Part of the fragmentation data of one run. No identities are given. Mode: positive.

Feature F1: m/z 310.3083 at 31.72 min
[293.331]=999;
[275.310]=540;
[240.247]=204;
[212.237]=172;
[226.180]=167;
[292.329]=124;
[198.166]=104;
[184.202]=82;
[156.132]=50;
[170.204]=46;
[125.118]=39;
[142.120]=39;
[177.193]=37;
[109.052]=36;
[135.070]=32

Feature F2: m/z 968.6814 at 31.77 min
[227.186]=999;
[951.474]=197;
[594.177]=145;
[612.287]=54;
[595.284]=35;
[359.278]=34;
[487.303]=33

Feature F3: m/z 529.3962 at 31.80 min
[417.217]=999;
[473.279]=957;
[267.113]=182;
[211.051]=86;
[361.155]=86

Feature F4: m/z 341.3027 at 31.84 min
[285.327]=999;
[267.318]=551;
[95.096]=379;
[323.328]=273;
[81.110]=249;
[109.106]=230;
[123.110]=224;
[137.115]=168;
[83.115]=165;
[249.277]=122;
[85.119]=101;
[151.152]=73;
[165.184]=67;
[135.151]=61;
[229.233]=60;
[113.153]=48;
[281.061]=48;
[283.295]=43;
[131.152]=42;
[299.367]=41;
[215.272]=36;
[313.299]=36

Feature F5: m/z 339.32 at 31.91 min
[321.314]=999;
[283.105]=111;
[95.104]=75;
[109.067]=73;
[111.149]=65;
[137.165]=63;
[83.103]=52;
[255.283]=51;
[177.151]=47;
[135.115]=46;
[151.132]=45;
[293.270]=41;
[125.070]=37;
[205.229]=34;
[191.212]=31;
[209.145]=30

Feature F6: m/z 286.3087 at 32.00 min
[268.336]=999;
[269.196]=296;
[177.186]=46;
[231.276]=42

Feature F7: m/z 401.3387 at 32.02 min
[383.337]=999;
[401.343]=817;
[365.324]=640;
[384.437]=101;
[175.162]=75;
[257.232]=75;
[355.377]=68;
[271.209]=66;
[201.200]=50;
[275.221]=50;
[253.249]=49;
[341.393]=49;
[215.203]=45;
[159.173]=41;
[163.125]=38;
[366.406]=38;
[229.163]=38;
[219.189]=38;
[189.166]=36;
[239.279]=36;
[247.157]=35;
[243.133]=35

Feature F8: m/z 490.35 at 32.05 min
[378.189]=999;
[434.251]=641;
[377.185]=435;
[252.166]=184;
[251.163]=132;
[233.152]=122;
[234.156]=121;
[253.170]=108;
[235.158]=77;
[206.161]=76;
[109.100]=63;
[433.246]=61;
[322.127]=44;
[189.125]=43;
[97.063]=42;
[430.404]=37;
[191.143]=36;
[380.953]=36;
[135.079]=36;
[347.207]=34;
[472.455]=33;
[95.085]=32

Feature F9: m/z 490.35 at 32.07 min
[473.378]=999;
[434.277]=524;
[472.500]=172;
[433.304]=118;
[455.299]=61;
[378.251]=33;
[329.231]=33

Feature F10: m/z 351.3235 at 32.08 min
[351.322]=999;
[137.132]=965;
[109.100]=816;
[123.116]=779;
[183.137]=715;
[333.313]=614;
[95.085]=586;
[151.147]=403;
[97.100]=400;
[111.116]=366;
[113.059]=342;
[165.163]=322;
[179.179]=300;
[141.090]=283;
[165.127]=255;
[207.173]=240;
[137.096]=223;
[155.106]=222;
[179.142]=220;
[315.303]=206;
[249.220]=205;
[221.189]=174

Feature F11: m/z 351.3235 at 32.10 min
[333.292]=999;
[315.311]=162;
[267.190]=149;
[207.190]=141;
[253.198]=130;
[305.318]=118;
[225.182]=116;
[239.199]=90;
[165.118]=87;
[249.199]=85;
[123.094]=85;
[281.267]=83;
[221.155]=83;
[183.199]=80;
[211.145]=79;
[137.076]=68;
[197.162]=67;
[109.067]=64;
[295.307]=57;
[151.131]=54;
[193.140]=52;
[263.208]=42

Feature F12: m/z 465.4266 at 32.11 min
[447.418]=999;
[109.101]=442;
[151.148]=344;
[123.116]=340;
[95.085]=209;
[137.132]=204;
[111.116]=176;
[97.100]=162;
[429.407]=134;
[163.148]=133;
[191.179]=130;
[111.080]=109;
[165.163]=98;
[177.163]=98;
[149.132]=91;
[121.101]=88;
[139.111]=86;
[125.132]=83;
[205.194]=74;
[137.096]=59;
[135.116]=59;
[127.111]=57

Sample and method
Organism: Homo sapiens
Mass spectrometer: LTQ Orbitrap Velos
Study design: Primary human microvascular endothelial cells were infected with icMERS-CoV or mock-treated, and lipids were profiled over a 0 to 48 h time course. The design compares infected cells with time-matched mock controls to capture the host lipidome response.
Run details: method: lipidomics, positive mode, HSS T3 column, LTQ Orbitrap Velos; time: 12 h; extract: MPLEx chloroform phase (lipids); material: primary human microvascular endothelial cells; treatment: mock infection
Data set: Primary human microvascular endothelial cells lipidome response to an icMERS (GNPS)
